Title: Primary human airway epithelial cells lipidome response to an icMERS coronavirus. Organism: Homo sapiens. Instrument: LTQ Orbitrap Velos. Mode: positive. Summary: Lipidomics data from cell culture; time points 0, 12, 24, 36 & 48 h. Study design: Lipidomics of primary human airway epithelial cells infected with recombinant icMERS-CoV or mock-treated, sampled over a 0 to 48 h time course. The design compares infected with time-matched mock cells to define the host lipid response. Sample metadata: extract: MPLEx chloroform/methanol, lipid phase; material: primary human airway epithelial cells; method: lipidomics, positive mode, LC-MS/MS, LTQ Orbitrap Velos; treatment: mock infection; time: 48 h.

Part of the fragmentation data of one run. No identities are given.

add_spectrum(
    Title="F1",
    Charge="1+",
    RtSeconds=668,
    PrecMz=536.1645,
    peakList={149.0446: 49, 167.0551: 16, 221.0840: 10, 223.0632: 10, 281.0507: 56, 299.0612: 100, 341.0168: 7, 344.9759: 20, 359.0279: 16, 415.0359: 47}
)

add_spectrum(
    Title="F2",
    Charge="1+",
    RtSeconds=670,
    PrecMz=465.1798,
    peakList={331.1680: 4, 387.2100: 67, 392.2924: 14, 409.1465: 21, 433.1844: 100}
)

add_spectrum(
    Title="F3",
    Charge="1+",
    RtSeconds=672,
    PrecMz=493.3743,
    peakList={102.1260: 88, 380.2782: 5, 381.2781: 10, 391.4816: 5, 392.3150: 100, 393.2807: 5, 433.2827: 5, 435.4893: 5, 475.3505: 15, 476.3580: 10}
)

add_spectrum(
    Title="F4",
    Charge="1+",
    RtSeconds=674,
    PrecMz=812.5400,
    peakList={207.9737: 94, 454.3365: 7, 605.6299: 98, 627.6206: 65, 645.7544: 6, 714.6815: 43, 725.6234: 100}
)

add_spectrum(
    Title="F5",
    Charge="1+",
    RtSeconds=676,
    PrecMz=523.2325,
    peakList={132.1312: 25, 393.3013: 25, 401.3956: 4, 421.3173: 100, 447.5364: 4, 463.3307: 11, 465.2656: 54, 491.5353: 4, 505.3190: 52, 506.2498: 5}
)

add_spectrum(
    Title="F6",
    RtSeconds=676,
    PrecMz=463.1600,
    peakList={275.0075: 15, 351.0386: 19, 407.1010: 100, 463.1638: 32}
)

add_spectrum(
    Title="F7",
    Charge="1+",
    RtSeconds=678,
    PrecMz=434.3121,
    peakList={323.0393: 15, 376.3363: 28, 377.0778: 13, 378.1379: 22, 380.3509: 25, 389.3640: 34, 398.3430: 45, 399.2381: 19, 416.3178: 100, 417.3057: 38}
)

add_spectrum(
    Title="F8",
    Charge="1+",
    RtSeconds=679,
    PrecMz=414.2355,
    peakList={351.2414: 17, 353.0819: 16, 354.2161: 10, 355.1485: 9, 356.2196: 21, 379.3162: 19, 382.2025: 8, 395.2538: 22, 396.3047: 100, 397.2414: 93}
)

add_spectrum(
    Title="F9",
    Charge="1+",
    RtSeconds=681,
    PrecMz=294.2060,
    peakList={91.0539: 28, 106.8900: 31, 133.0640: 44, 177.0897: 33, 220.9753: 34, 234.0915: 55, 234.1279: 42, 240.0380: 27, 251.1301: 50, 252.1380: 100}
)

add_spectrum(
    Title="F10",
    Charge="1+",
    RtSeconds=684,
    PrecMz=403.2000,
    peakList={283.2832: 13, 286.2196: 9, 329.2116: 14, 347.2036: 19, 357.2938: 8, 358.2870: 10, 367.2402: 11, 375.1427: 12, 385.1041: 100, 386.2106: 38}
)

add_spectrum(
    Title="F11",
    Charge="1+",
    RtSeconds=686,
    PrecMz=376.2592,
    peakList={209.1014: 14, 291.2793: 9, 292.2554: 33, 293.2191: 99, 302.2438: 60, 313.2075: 10, 318.2453: 11, 341.4164: 11, 358.2918: 100, 359.2484: 35}
)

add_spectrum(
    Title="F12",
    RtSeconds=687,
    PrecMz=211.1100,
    peakList={91.0494: 26, 105.0215: 45, 109.0801: 9, 123.0906: 8, 127.0354: 7, 132.9994: 35, 137.0941: 9, 155.1210: 7, 165.0874: 29, 193.0791: 100}
)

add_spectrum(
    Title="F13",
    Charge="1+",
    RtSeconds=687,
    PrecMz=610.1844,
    peakList={149.0446: 16, 221.0839: 25, 239.0944: 16, 281.0506: 11, 285.0090: 28, 299.0610: 20, 355.0694: 100, 400.9839: 10, 415.0357: 10, 593.1277: 29}
)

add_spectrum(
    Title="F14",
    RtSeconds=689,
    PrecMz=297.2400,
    peakList={84.0892: 5, 99.0842: 44, 123.1116: 6, 140.0946: 33, 155.0964: 21, 224.1424: 5, 233.1779: 8, 251.2217: 7, 261.2193: 11, 279.2123: 100}
)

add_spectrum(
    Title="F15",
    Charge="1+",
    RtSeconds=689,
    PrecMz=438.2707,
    peakList={185.1536: 12, 210.1843: 5, 211.1871: 4, 291.1916: 6, 308.1962: 29, 309.1995: 54, 374.2406: 6, 375.2463: 51, 392.2542: 10, 393.2572: 100}
)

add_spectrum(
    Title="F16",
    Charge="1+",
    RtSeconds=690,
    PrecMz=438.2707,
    peakList={392.3742: 7, 393.3458: 58, 420.5011: 11, 421.2985: 100}
)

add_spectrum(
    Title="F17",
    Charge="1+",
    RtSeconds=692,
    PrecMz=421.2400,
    peakList={319.1585: 100, 337.1360: 18, 375.2449: 8, 376.2596: 19}
)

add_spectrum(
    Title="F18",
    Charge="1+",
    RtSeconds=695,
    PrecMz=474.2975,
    peakList={362.2977: 23, 387.2125: 100, 389.2087: 13, 414.1644: 15, 416.2791: 22, 429.1571: 36, 438.3685: 17, 439.3160: 17, 456.2111: 83, 457.2952: 77}
)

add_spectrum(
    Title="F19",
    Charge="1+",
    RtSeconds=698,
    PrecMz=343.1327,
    peakList={105.0063: 51, 221.0960: 24, 223.0693: 100, 325.1888: 6}
)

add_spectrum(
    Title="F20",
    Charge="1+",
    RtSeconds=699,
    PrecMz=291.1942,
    peakList={149.0644: 9, 150.9877: 9, 190.0831: 26, 207.1333: 31, 233.1525: 9, 234.2342: 11, 235.2191: 13, 245.1516: 11, 273.1861: 100, 274.1549: 13}
)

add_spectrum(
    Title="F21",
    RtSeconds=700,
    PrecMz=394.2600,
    peakList={105.0331: 4, 208.1156: 5, 308.1963: 15, 309.1992: 51, 310.2021: 100, 376.2487: 60, 394.2621: 21}
)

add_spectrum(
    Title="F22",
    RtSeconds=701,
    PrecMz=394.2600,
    peakList={309.2272: 8, 310.2056: 10, 374.3029: 6, 375.2845: 38, 376.2728: 100, 376.8901: 9}
)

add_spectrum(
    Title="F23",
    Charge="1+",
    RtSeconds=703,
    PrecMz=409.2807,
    peakList={263.1549: 6, 277.2079: 6, 295.2022: 7, 310.2947: 8, 311.2609: 12, 349.2635: 9, 363.3307: 16, 377.3216: 12, 391.3152: 91, 392.3299: 100}
)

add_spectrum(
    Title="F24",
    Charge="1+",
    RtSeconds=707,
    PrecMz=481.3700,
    peakList={392.2592: 17, 393.2971: 89, 394.2970: 100, 421.3105: 8, 422.2726: 5, 423.2644: 6, 425.2718: 4, 435.2171: 5, 463.2136: 28, 464.2853: 5}
)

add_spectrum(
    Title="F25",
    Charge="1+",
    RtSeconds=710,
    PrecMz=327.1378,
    peakList={105.0011: 100, 205.0497: 51, 207.0659: 7, 223.0343: 7, 309.1322: 42}
)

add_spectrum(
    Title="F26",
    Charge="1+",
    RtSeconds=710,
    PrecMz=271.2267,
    peakList={111.0437: 47, 135.0801: 57, 149.0586: 47, 201.1285: 47, 215.1053: 63, 215.1434: 64, 229.1583: 91, 243.1752: 100, 253.1216: 46, 253.1583: 71}
)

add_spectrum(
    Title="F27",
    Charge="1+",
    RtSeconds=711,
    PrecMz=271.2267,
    peakList={149.1341: 10, 211.1026: 8, 215.1744: 8, 217.2612: 7, 225.2058: 15, 229.0408: 9, 235.1970: 18, 243.1228: 14, 253.2018: 100, 254.1439: 24}
)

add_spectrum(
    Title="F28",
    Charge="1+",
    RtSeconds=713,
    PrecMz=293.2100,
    peakList={91.0541: 4, 105.0329: 7, 109.1009: 4, 121.1008: 4, 123.0804: 3, 149.0591: 8, 209.1275: 3, 237.1087: 3, 275.1967: 4, 293.2080: 100}
)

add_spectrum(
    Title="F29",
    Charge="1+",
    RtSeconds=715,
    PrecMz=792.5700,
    peakList={605.6135: 17, 606.5950: 13, 607.6447: 100, 792.5750: 4}
)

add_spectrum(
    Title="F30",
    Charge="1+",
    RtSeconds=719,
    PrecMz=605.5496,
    peakList={247.1989: 17, 265.2195: 50, 267.2494: 23, 321.2475: 16, 494.3070: 22, 531.7212: 15, 547.2947: 9, 587.4110: 20, 588.4263: 18, 605.5573: 100}
)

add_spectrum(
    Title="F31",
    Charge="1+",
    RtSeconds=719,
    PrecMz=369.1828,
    peakList={105.0334: 22, 119.0492: 6, 142.0388: 11, 155.0467: 6, 257.0568: 17, 309.1738: 7, 313.1198: 100, 327.0779: 7, 327.1834: 8, 369.1857: 12}
)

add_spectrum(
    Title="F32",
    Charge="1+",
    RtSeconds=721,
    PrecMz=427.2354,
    peakList={105.0333: 14, 111.0437: 16, 149.0229: 47, 193.0491: 71, 217.0854: 47, 218.0129: 19, 261.1118: 16, 341.0644: 100, 359.0753: 81, 427.2378: 26}
)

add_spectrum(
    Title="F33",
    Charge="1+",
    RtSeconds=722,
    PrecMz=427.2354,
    peakList={129.0242: 19, 185.1111: 10, 193.1006: 11, 269.1786: 100, 287.3311: 25, 315.2401: 21, 341.1230: 56, 367.2907: 24, 409.3523: 60, 410.3385: 29}
)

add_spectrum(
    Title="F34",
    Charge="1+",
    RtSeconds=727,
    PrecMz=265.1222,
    peakList={105.0311: 38, 117.0967: 5, 146.9943: 4, 161.0333: 100, 205.2076: 4, 209.1113: 4, 219.1090: 9, 223.0609: 34, 229.2151: 6, 247.1499: 43}
)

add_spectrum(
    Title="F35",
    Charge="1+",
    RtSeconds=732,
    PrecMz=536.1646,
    peakList={149.0445: 60, 167.0550: 19, 221.0837: 10, 223.0629: 8, 225.0424: 8, 281.0504: 53, 299.0610: 100, 344.9755: 32, 359.0275: 14, 415.0354: 19}
)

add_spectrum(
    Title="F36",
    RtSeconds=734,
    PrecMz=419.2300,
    peakList={275.2472: 15, 293.2566: 11, 297.1701: 16, 335.2095: 13, 345.1631: 10, 359.2716: 11, 363.2153: 16, 373.2283: 19, 401.2786: 100, 402.2456: 15}
)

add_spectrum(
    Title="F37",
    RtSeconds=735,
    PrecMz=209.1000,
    peakList={115.1405: 17, 131.0938: 57, 135.1059: 18, 149.1283: 19, 151.1159: 15, 153.1225: 37, 163.1134: 13, 167.1504: 39, 181.0948: 18, 191.1230: 100}
)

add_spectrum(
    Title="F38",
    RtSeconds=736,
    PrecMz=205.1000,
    peakList={95.1138: 19, 121.1649: 30, 135.0448: 100, 147.1132: 10, 149.1547: 82, 159.2058: 11, 163.1176: 86, 164.0099: 11, 177.1409: 20, 187.1771: 80}
)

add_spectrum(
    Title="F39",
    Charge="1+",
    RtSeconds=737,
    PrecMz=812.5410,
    peakList={207.9474: 85, 208.8191: 5, 454.3521: 4, 605.6238: 96, 627.6154: 58, 645.6278: 8, 714.6401: 41, 725.6122: 100, 794.4285: 5}
)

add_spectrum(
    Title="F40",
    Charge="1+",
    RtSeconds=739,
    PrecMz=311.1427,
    peakList={105.0113: 12, 107.0391: 52, 189.1493: 13, 191.1125: 8, 205.0999: 100, 223.2108: 5, 233.1610: 6, 275.2979: 12, 283.2151: 82, 293.2316: 83}
)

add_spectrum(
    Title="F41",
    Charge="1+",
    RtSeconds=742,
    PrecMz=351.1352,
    peakList={138.1366: 10, 231.1735: 7, 247.1408: 6, 291.2324: 6, 293.2339: 13, 305.3291: 16, 307.3577: 6, 315.3754: 13, 333.2730: 100, 334.1289: 7}
)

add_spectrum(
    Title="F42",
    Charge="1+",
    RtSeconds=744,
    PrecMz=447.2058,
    peakList={297.1977: 5, 353.2224: 62, 391.1859: 100, 429.3242: 20, 431.1646: 15}
)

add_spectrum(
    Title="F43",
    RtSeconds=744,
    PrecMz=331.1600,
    peakList={105.0332: 7, 149.0597: 7, 175.0151: 11, 209.0957: 43, 210.0990: 100, 211.1022: 95, 231.0770: 6, 313.1797: 6}
)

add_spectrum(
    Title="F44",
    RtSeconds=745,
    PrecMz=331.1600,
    peakList={209.0696: 36, 210.0673: 100, 211.0660: 98, 313.1844: 11, 314.2131: 7}
)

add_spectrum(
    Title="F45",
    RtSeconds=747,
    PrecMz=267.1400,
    peakList={147.0301: 30, 161.1201: 7, 169.0102: 6, 207.1858: 8, 209.0942: 21, 211.0163: 96, 221.1290: 12, 231.1487: 27, 235.0650: 8, 249.1439: 100}
)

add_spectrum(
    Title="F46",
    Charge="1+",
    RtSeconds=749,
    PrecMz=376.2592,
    peakList={209.0949: 30, 256.1140: 17, 292.2636: 17, 293.2520: 72, 302.2856: 29, 306.2291: 22, 331.3974: 18, 341.2056: 13, 358.2765: 100, 359.1618: 37}
)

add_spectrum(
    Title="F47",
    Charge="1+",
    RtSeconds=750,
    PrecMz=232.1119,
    peakList={135.1318: 100, 147.1804: 32, 156.8607: 12, 172.2119: 15, 189.1719: 16, 190.1526: 12, 199.2458: 12, 215.1886: 54, 216.2385: 10, 228.1526: 17}
)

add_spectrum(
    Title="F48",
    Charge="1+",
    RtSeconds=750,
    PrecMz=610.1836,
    peakList={149.0445: 47, 167.0550: 15, 221.0838: 51, 239.0943: 34, 281.0504: 25, 285.0089: 94, 299.0610: 49, 355.0692: 100, 400.9837: 23, 418.9944: 18}
)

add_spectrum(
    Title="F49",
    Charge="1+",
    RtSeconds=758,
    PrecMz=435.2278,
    peakList={321.0538: 20, 323.0045: 55, 324.9201: 15, 375.1814: 16, 376.3604: 46, 377.4276: 17, 379.1689: 17, 389.2734: 15, 417.2444: 100, 418.2648: 17}
)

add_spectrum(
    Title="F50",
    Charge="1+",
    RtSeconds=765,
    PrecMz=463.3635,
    peakList={375.3981: 9, 376.2949: 49, 403.2218: 18, 405.3638: 19, 407.1281: 28, 417.2425: 8, 427.3443: 9, 445.2974: 87, 446.2018: 100, 455.0550: 33}
)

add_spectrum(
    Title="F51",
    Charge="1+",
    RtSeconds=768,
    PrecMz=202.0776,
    peakList={114.0245: 6, 141.1462: 64, 142.0797: 30, 143.0786: 7, 160.1783: 14, 161.0845: 14, 183.1367: 6, 184.1696: 100}
)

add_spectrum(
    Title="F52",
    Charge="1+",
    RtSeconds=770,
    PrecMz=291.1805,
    peakList={149.0652: 7, 169.1107: 30, 179.0622: 26, 193.1229: 7, 233.2532: 8, 235.0682: 100, 245.2025: 13, 263.1335: 14, 273.2464: 92, 274.1447: 12}
)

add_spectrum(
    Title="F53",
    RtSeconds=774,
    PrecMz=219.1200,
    peakList={135.1216: 23, 145.1245: 33, 149.0580: 52, 159.0855: 17, 161.1845: 23, 163.1727: 39, 173.2205: 27, 177.2211: 24, 191.1793: 19, 201.0723: 100}
)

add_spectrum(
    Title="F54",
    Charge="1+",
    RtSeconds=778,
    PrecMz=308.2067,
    peakList={202.1948: 25, 207.0828: 45, 224.0915: 27, 260.2014: 24, 264.1205: 28, 271.1873: 31, 280.2775: 43, 290.1673: 100, 291.0673: 50, 299.3423: 21}
)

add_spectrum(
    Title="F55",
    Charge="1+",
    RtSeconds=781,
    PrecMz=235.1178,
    peakList={118.1159: 5, 135.0556: 7, 149.0883: 5, 151.1662: 6, 157.0668: 12, 165.1322: 20, 175.2201: 7, 179.1013: 9, 207.2449: 6, 217.2045: 100}
)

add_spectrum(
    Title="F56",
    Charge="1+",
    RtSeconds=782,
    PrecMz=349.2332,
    peakList={148.9832: 10, 233.1082: 10, 271.1956: 9, 289.1838: 7, 291.2218: 11, 293.0148: 9, 303.2468: 9, 313.3182: 11, 331.2179: 100, 332.1500: 7}
)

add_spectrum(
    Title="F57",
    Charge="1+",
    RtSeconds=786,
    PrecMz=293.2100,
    peakList={91.0542: 6, 105.0331: 7, 123.1170: 6, 149.0592: 9, 173.0951: 5, 215.0375: 4, 233.1530: 10, 253.2977: 4, 275.2054: 5, 293.2077: 100}
)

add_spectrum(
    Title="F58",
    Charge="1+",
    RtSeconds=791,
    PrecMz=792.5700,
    peakList={605.7096: 14, 606.6326: 21, 607.6240: 100, 775.5116: 7}
)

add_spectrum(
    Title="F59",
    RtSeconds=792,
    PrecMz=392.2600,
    peakList={207.1123: 9, 290.1828: 5, 306.1807: 10, 307.1840: 30, 308.1968: 100, 374.2427: 41}
)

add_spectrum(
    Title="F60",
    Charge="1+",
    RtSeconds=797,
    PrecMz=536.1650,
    peakList={149.0446: 49, 167.0551: 16, 221.0841: 10, 223.0631: 9, 281.0506: 55, 299.0612: 100, 341.0173: 8, 344.9758: 21, 359.0279: 15, 415.0358: 43}
)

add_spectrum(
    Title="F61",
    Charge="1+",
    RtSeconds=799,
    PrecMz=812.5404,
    peakList={207.9561: 100, 454.3285: 5, 605.6407: 89, 627.6179: 62, 714.6453: 40, 725.5836: 100}
)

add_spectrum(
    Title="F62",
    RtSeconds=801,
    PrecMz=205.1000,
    peakList={121.1010: 1, 135.0804: 1, 135.1170: 1, 149.1324: 1, 162.0989: 1, 177.0911: 1, 177.1277: 1, 187.1115: 1, 203.0853: 1, 205.1009: 100}
)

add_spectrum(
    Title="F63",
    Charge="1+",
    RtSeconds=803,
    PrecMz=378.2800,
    peakList={141.0703: 9, 205.0560: 8, 258.2669: 9, 266.2291: 8, 315.2974: 9, 318.2778: 15, 342.4047: 8, 343.2855: 10, 360.2491: 100, 361.1931: 66}
)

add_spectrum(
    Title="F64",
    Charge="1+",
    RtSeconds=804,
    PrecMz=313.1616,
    peakList={113.0576: 7, 149.0599: 5, 193.1277: 20, 213.1084: 28, 253.2163: 7, 257.1149: 100, 257.7364: 9, 271.1901: 6, 285.2990: 5, 295.2361: 24}
)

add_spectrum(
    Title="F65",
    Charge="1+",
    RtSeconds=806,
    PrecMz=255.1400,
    peakList={109.1232: 7, 123.1170: 10, 137.0587: 8, 151.1251: 10, 163.1409: 5, 177.0370: 14, 195.1053: 35, 209.1165: 8, 219.1503: 49, 237.1468: 100}
)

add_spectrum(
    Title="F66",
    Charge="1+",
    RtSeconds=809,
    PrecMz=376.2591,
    peakList={209.2266: 18, 220.2476: 15, 291.9908: 13, 293.2686: 66, 302.2393: 22, 306.1513: 21, 330.3340: 9, 341.1953: 15, 358.3027: 100, 359.2472: 29}
)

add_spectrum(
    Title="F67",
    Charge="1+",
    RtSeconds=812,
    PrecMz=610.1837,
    peakList={149.0446: 16, 221.0839: 24, 239.0943: 16, 281.0505: 12, 285.0090: 27, 299.0610: 22, 355.0693: 100, 400.9839: 10, 415.0358: 10, 418.9944: 8}
)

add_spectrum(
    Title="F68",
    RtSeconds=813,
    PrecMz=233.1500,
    peakList={111.0802: 2, 135.0801: 1, 149.0593: 4, 177.0907: 14, 187.1113: 2, 189.1272: 1, 205.0992: 1, 205.1218: 3, 215.1427: 4, 233.1531: 100}
)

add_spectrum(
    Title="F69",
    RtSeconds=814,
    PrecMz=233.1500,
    peakList={111.0385: 11, 129.0313: 11, 135.0504: 35, 149.0700: 34, 163.0682: 35, 175.1365: 14, 177.0809: 49, 191.1913: 20, 205.1048: 28, 215.0855: 100}
)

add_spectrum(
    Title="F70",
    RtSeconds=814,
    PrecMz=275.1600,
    peakList={109.1012: 1, 135.0801: 3, 149.0594: 4, 191.1065: 2, 219.1375: 11, 229.1582: 1, 233.1528: 2, 257.1527: 2, 257.1895: 2, 275.1631: 100}
)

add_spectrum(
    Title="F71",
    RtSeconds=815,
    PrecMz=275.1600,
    peakList={149.1560: 20, 153.1664: 11, 205.1806: 11, 217.2549: 15, 219.1419: 100, 229.2347: 11, 233.1407: 18, 247.2633: 14, 257.1739: 95, 258.1633: 23}
)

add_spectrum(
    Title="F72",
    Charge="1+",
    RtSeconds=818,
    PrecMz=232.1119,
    peakList={109.1277: 50, 133.0164: 18, 135.0893: 33, 147.0412: 23, 175.1727: 37, 176.1585: 34, 189.2080: 19, 203.2450: 26, 214.2285: 52, 215.1870: 100}
)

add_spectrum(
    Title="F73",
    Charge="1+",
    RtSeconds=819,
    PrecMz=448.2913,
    peakList={239.1076: 5, 281.2052: 9, 328.2107: 6, 364.3783: 33, 390.2857: 100, 392.3304: 7, 413.2788: 5, 430.3020: 25, 431.2602: 12, 432.3070: 9}
)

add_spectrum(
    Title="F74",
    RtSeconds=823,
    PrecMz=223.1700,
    peakList={105.0160: 51, 129.0605: 25, 139.0439: 10, 145.0921: 40, 149.1305: 11, 165.1751: 9, 177.0752: 23, 195.1809: 11, 205.1188: 100, 207.0291: 58}
)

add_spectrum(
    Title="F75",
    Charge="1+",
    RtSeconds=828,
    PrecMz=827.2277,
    peakList={207.9624: 35, 619.4688: 45, 642.6766: 93, 728.7567: 48, 739.5634: 74, 740.7395: 95, 743.0780: 68, 769.4923: 69, 809.5078: 100, 810.5132: 49}
)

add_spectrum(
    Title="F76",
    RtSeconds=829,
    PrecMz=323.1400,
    peakList={105.1178: 7, 167.1081: 12, 205.1489: 7, 219.1782: 24, 245.1274: 93, 265.2559: 7, 291.1954: 8, 295.1281: 100, 305.2075: 89, 306.1434: 5}
)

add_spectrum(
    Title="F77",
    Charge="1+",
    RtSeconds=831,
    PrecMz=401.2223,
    peakList={265.1202: 24, 279.0951: 29, 343.3289: 18, 344.1656: 15, 345.1371: 62, 355.2222: 17, 365.3385: 11, 369.1383: 18, 383.2323: 100, 384.1868: 29}
)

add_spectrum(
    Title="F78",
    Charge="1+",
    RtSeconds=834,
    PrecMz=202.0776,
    peakList={141.1380: 27, 142.0942: 51, 142.9667: 7, 159.1673: 11, 160.1284: 13, 184.1474: 100, 185.1786: 34, 193.1407: 5}
)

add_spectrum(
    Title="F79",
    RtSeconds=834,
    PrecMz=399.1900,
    peakList={142.0385: 5, 199.0725: 5, 247.0723: 6, 263.1036: 4, 265.0826: 16, 287.0672: 12, 343.1295: 100}
)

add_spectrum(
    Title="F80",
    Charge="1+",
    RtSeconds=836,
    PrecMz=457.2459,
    peakList={335.2418: 12, 337.2735: 33, 383.2798: 8, 397.2991: 20, 399.2858: 18, 401.3277: 9, 421.3438: 10, 425.4135: 10, 439.3686: 100, 440.3524: 29}
)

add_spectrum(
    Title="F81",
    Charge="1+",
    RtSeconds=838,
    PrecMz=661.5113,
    peakList={474.3941: 18, 522.3979: 100, 549.4058: 6, 587.4567: 5, 643.5151: 68}
)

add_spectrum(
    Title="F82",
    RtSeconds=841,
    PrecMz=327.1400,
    peakList={105.0225: 100, 205.0990: 19, 207.1028: 14, 223.1188: 4, 231.1372: 4, 249.1053: 6, 309.1661: 24}
)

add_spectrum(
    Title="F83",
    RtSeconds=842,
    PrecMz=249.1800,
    peakList={105.0343: 9, 118.0931: 11, 132.0790: 40, 175.1478: 7, 179.0917: 11, 191.1325: 8, 193.1278: 58, 207.1694: 7, 221.1528: 8, 231.1363: 100}
)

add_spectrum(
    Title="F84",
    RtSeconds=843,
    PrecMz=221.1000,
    peakList={117.0507: 21, 143.1336: 22, 149.0587: 47, 151.1250: 38, 165.0112: 100, 175.0679: 17, 177.1544: 29, 179.1070: 17, 193.1222: 32, 203.0894: 89}
)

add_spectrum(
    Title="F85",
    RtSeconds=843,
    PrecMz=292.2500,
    peakList={113.1000: 33, 131.1109: 100, 135.1726: 11, 166.1914: 7, 169.1546: 24, 170.1924: 33, 231.9968: 9, 264.2269: 9, 274.2208: 46, 275.1919: 39}
)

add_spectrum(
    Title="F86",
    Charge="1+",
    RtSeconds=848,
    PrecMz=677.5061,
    peakList={426.3095: 4, 474.4431: 23, 538.4233: 100, 564.4600: 5, 565.4294: 58, 572.5375: 18, 630.6064: 16, 643.5638: 20, 645.5488: 18}
)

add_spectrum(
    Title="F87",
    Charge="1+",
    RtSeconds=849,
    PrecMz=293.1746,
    peakList={110.1127: 12, 148.9882: 9, 180.0426: 9, 221.1529: 11, 234.0643: 18, 237.0528: 9, 238.1162: 59, 248.1696: 16, 276.1780: 100, 277.1596: 46}
)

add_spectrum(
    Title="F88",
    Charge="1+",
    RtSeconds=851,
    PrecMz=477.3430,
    peakList={376.3172: 8, 390.2603: 100, 391.3688: 5, 417.3164: 6, 419.2943: 5, 441.2672: 6, 459.2912: 43, 460.3592: 21, 469.0258: 6}
)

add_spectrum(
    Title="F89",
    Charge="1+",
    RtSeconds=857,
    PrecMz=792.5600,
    peakList={605.6345: 14, 606.7604: 26, 607.6946: 100, 774.9679: 6}
)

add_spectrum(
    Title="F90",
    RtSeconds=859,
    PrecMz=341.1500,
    peakList={105.0308: 18, 219.0542: 44, 221.0588: 43, 222.0816: 9, 237.0257: 14, 245.0710: 9, 247.1697: 14, 263.1230: 11, 281.1562: 12, 323.1564: 100}
)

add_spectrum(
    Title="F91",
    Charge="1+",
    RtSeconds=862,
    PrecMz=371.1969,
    peakList={252.1293: 11, 253.1713: 5, 259.1932: 5, 315.1064: 100, 353.1959: 21}
)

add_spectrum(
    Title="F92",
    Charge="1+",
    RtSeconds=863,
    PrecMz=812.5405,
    peakList={207.9335: 93, 454.3422: 4, 605.6034: 85, 627.5853: 50, 714.6415: 36, 725.5781: 100, 794.6056: 5, 795.5907: 5}
)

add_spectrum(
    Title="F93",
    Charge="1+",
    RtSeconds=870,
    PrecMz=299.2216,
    peakList={111.0790: 53, 129.0093: 48, 135.0629: 54, 169.0483: 100, 187.1082: 42, 215.0694: 40, 221.0934: 22, 243.1851: 22, 271.2222: 31, 281.1655: 68}
)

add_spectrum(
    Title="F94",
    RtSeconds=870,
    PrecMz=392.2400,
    peakList={289.1775: 3, 290.1815: 12, 306.1818: 8, 307.1842: 25, 308.1960: 60, 374.2426: 32, 392.2457: 100}
)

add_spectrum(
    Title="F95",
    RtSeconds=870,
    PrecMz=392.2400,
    peakList={289.1716: 5, 290.2040: 14, 306.1927: 7, 307.1960: 26, 308.1950: 58, 309.1997: 7, 364.3064: 4, 374.2434: 100}
)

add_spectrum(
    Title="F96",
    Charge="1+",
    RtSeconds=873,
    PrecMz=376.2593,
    peakList={220.1600: 21, 292.1687: 48, 293.1369: 35, 302.2148: 18, 320.1913: 6, 334.2922: 7, 340.2391: 8, 341.2449: 13, 358.2256: 100, 359.1655: 34}
)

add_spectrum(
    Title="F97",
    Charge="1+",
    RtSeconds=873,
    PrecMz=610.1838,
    peakList={149.0446: 16, 221.0840: 24, 239.0946: 16, 281.0505: 12, 285.0091: 28, 299.0611: 21, 355.0695: 100, 400.9840: 10, 415.0361: 10, 418.9944: 7}
)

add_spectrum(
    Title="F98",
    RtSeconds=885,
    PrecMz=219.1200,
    peakList={135.0225: 91, 149.1026: 44, 159.0029: 22, 163.1015: 100, 173.1087: 17, 175.1470: 14, 177.1108: 42, 191.1242: 12, 201.0873: 62, 201.8907: 12}
)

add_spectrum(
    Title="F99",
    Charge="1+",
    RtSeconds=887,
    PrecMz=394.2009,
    peakList={104.9908: 32, 197.0871: 13, 308.1819: 7, 309.2616: 11, 310.1391: 15, 347.2687: 7, 358.2326: 6, 375.2577: 14, 376.2295: 92, 377.2229: 100}
)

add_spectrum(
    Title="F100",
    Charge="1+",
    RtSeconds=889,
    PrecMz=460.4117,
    peakList={140.0602: 14, 321.2427: 30, 347.3603: 5, 348.3239: 100, 349.3353: 6, 404.2480: 9, 442.2758: 12, 443.3128: 18}
)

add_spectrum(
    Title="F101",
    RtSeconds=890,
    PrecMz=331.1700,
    peakList={117.0256: 14, 209.0998: 13, 210.0844: 16, 211.0493: 35, 253.1007: 8, 275.1704: 11, 285.2276: 10, 295.1087: 61, 313.1679: 100, 314.2697: 10}
)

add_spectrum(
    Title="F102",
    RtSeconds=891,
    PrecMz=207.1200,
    peakList={91.0702: 35, 119.0801: 5, 129.0745: 100, 151.1383: 5, 189.2029: 12}
)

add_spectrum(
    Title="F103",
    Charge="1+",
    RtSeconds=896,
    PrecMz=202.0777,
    peakList={141.0305: 61, 142.0789: 28, 158.0876: 4, 159.1839: 12, 160.0413: 18, 160.9337: 8, 173.1706: 8, 184.1544: 100, 185.1410: 17}
)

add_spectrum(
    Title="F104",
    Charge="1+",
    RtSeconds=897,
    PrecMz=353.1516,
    peakList={104.9946: 7, 231.1291: 13, 233.0672: 12, 249.2118: 6, 293.2460: 8, 295.1845: 8, 307.1886: 10, 317.1465: 11, 335.2112: 100, 336.1626: 10}
)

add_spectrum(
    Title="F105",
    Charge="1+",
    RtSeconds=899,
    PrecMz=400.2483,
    peakList={266.2216: 20, 299.2892: 25, 300.2558: 42, 354.3553: 10, 355.3258: 16, 364.2666: 12, 365.3376: 22, 381.3870: 11, 382.2881: 100, 383.2210: 52}
)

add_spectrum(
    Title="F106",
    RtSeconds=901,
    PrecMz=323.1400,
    peakList={167.0154: 12, 193.1697: 8, 217.1107: 7, 219.1097: 15, 245.1035: 80, 265.0867: 12, 267.1767: 13, 287.1742: 19, 295.0870: 50, 305.1509: 100}
)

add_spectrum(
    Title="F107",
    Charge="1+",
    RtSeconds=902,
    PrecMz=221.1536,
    peakList={99.0805: 9, 134.9699: 10, 142.9899: 6, 147.0420: 10, 165.1526: 17, 175.1831: 16, 203.1221: 100}
)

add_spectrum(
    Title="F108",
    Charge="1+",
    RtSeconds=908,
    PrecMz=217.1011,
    peakList={147.1256: 34, 155.0888: 24, 157.1281: 100, 158.1217: 60, 161.1059: 50, 173.1367: 48, 175.1426: 91, 176.1292: 27, 189.2321: 56, 199.2119: 95}
)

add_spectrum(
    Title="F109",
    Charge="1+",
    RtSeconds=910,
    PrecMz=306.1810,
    peakList={184.1356: 7, 222.0438: 61, 223.0997: 100, 223.9084: 6, 250.2198: 9, 274.1871: 7, 278.1567: 9, 287.1747: 12, 288.1868: 56, 289.2077: 15}
)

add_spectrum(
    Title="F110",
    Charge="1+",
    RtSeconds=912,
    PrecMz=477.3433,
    peakList={390.2070: 100, 417.2531: 5, 421.0111: 7, 459.2768: 20, 460.2763: 12}
)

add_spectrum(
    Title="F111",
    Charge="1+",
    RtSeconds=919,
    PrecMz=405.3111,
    peakList={155.0885: 4, 169.1217: 22, 170.1928: 100, 348.3304: 5, 387.3219: 24, 388.3145: 7}
)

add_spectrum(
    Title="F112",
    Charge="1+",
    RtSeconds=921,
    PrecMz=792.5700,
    peakList={605.7332: 14, 606.6755: 15, 607.6641: 100, 694.5936: 4}
)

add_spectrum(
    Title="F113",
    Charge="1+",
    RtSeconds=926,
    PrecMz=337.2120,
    peakList={177.1559: 7, 191.1571: 8, 209.1316: 7, 235.1161: 6, 259.1000: 12, 277.1721: 7, 281.0728: 9, 283.1862: 8, 301.2337: 25, 319.2577: 100}
)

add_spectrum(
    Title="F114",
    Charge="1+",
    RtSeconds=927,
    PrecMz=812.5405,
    peakList={207.9341: 79, 454.2606: 6, 605.5889: 87, 627.5794: 56, 645.6709: 7, 714.6946: 40, 725.5757: 100}
)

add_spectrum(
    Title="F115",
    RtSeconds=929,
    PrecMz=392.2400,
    peakList={306.1809: 9, 307.1845: 28, 308.1866: 55, 374.2434: 3, 392.2448: 100}
)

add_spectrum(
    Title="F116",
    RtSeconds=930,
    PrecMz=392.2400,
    peakList={289.1487: 7, 290.1666: 18, 306.1628: 30, 307.1813: 100, 308.1549: 98, 309.1606: 16, 363.2442: 5, 364.2400: 5, 374.2676: 61, 392.2391: 4}
)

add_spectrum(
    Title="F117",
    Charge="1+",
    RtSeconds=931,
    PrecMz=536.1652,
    peakList={149.0446: 57, 167.0550: 18, 221.0839: 10, 223.0630: 10, 281.0504: 57, 299.0610: 100, 341.0173: 7, 344.9757: 25, 359.0276: 15, 415.0357: 39}
)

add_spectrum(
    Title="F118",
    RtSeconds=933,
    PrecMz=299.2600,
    peakList={105.0334: 30, 181.0644: 9, 193.1012: 9, 203.0851: 49, 215.1063: 14, 221.0713: 8, 221.0958: 100, 243.1370: 9, 271.2053: 12, 281.1321: 46}
)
